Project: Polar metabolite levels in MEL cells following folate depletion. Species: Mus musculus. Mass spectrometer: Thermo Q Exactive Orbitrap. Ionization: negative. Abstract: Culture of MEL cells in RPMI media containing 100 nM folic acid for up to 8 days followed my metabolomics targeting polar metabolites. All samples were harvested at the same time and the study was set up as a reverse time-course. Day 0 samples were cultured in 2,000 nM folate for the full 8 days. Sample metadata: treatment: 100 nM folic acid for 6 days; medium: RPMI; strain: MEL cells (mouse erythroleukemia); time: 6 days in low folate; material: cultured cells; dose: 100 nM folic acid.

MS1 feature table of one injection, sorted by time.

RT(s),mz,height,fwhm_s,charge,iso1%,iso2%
146,203.057,2.5e4,19,-,-,-
146,781.586,2.4e4,15,-,-,-
147,213.965,3.1e5,12,-,-,-
147,199.008,1.5e5,16,-,-,-
147,203.003,1.4e5,10,-,-,-
147,310.176,2.6e4,22,-,-,-
150,874.625,2.4e4,23,-,-,-
152,151.041,2.0e5,12,-,-,-
152,179.012,1.7e5,10,1,17,-
152,454.319,1.1e5,44,1,28,-
152,172.992,7.9e4,9,-,-,-
152,873.678,6.0e4,107,-,-,-
152,202.055,4.3e4,28,-,-,-
152,242.008,4.1e4,12,-,-,-
152,165.093,3.8e4,57,-,-,-
152,211.062,3.4e4,38,-,-,-
152,214.073,3.1e4,9,-,-,-
152,483.263,2.7e4,20,-,-,-
152,185.112,2.5e4,23,-,-,-
153,137.025,7.2e4,26,-,-,-
153,125.901,4.3e4,12,-,-,-
153,168.031,2.9e4,13,-,-,-
155,247.065,5.3e4,29,-,-,-
155,311.297,3.4e4,42,-,-,-
155,154.051,2.5e4,22,-,-,-
156,92.022,1.8e5,12,-,-,-
156,140.036,3.5e4,127,-,-,-
156,180.034,3.2e4,16,-,-,-
158,74.991,1.4e5,12,-,-,-
158,93.002,4.1e4,12,-,-,-
158,871.662,2.7e4,28,-,-,-
159,172.098,5.4e4,38,-,-,-
159,293.152,2.9e4,28,-,-,-
159,139.077,2.5e4,35,-,-,-
161,245.104,1.9e5,38,-,-,-
161,117.929,7.3e4,229,-,-,-
161,699.502,3.5e4,18,-,-,-
161,148.026,3.1e4,76,-,-,-
162,355.066,5.4e4,19,-,-,-
162,307.156,3.9e4,145,-,-,-
162,154.015,2.7e4,18,-,-,-
162,154.038,2.6e4,41,-,-,-
162,833.617,2.5e4,9,-,-,-
162,834.628,2.4e4,12,-,-,-
164,154.948,1.5e5,6,-,-,-
164,194.941,1.3e5,7,-,-,-
164,159.030,3.7e4,35,-,-,-
165,371.061,4.5e5,19,1,22,-
165,83.014,4.2e5,12,-,-,-
165,187.062,5.1e4,80,-,-,-
165,192.067,4.3e4,28,-,-,-
165,221.104,2.7e4,16,-,-,-
165,101.989,2.5e4,19,-,-,-
166,181.992,9.6e4,10,-,-,-
166,296.083,5.0e4,20,-,-,-
166,148.041,2.9e4,10,-,-,-
166,150.056,2.6e4,22,-,-,-
166,307.073,2.4e4,7,-,-,-
168,134.048,4.3e5,19,1,5,7
168,171.067,1.5e5,120,-,-,-
168,174.017,6.7e4,219,-,-,-
168,289.094,6.4e4,20,-,-,-
168,160.044,5.8e4,18,-,-,-
168,128.072,3.2e4,37,-,-,-
168,125.901,2.9e4,16,-,-,-
169,144.031,2.1e5,22,-,-,-
169,233.104,1.5e5,41,-,-,-
169,72.009,1.2e5,9,-,-,-
169,204.052,8.0e4,23,-,-,-
169,132.057,5.2e4,20,-,-,-
169,153.093,2.6e4,20,-,-,-
171,206.013,3.7e4,18,-,-,-
171,310.177,3.3e4,22,-,-,-
171,235.135,2.8e4,26,-,-,-
172,115.040,3.7e5,20,1,6,-
172,231.088,1.5e5,40,-,-,-
172,126.020,2.7e4,122,-,-,-
172,267.144,2.5e4,26,-,-,-
172,228.994,2.5e4,12,-,-,-
172,91.030,2.5e4,25,-,-,-
172,309.281,2.4e4,35,-,-,-
174,482.758,3.2e4,23,-,-,-
174,123.009,2.7e4,31,-,-,-
174,169.124,2.5e4,57,-,-,-
177,188.987,6.2e4,10,-,-,-
177,141.020,5.8e4,13,-,-,-
177,192.043,5.3e4,37,-,-,-
177,229.145,2.4e4,38,-,-,-
178,158.083,8.5e4,67,-,-,-
178,94.985,7.3e4,6,-,-,-
178,141.056,3.4e4,145,-,-,-
178,385.094,2.6e4,13,-,-,-
178,833.616,2.5e4,22,-,-,-
178,267.125,2.4e4,23,-,-,-
180,125.036,7.1e4,38,-,-,-
180,356.173,5.4e4,59,-,-,-
180,169.051,3.0e4,31,-,-,-
180,90.028,2.5e4,25,-,-,-
181,190.055,2.4e5,25,-,-,-
181,185.046,5.8e4,35,-,-,-
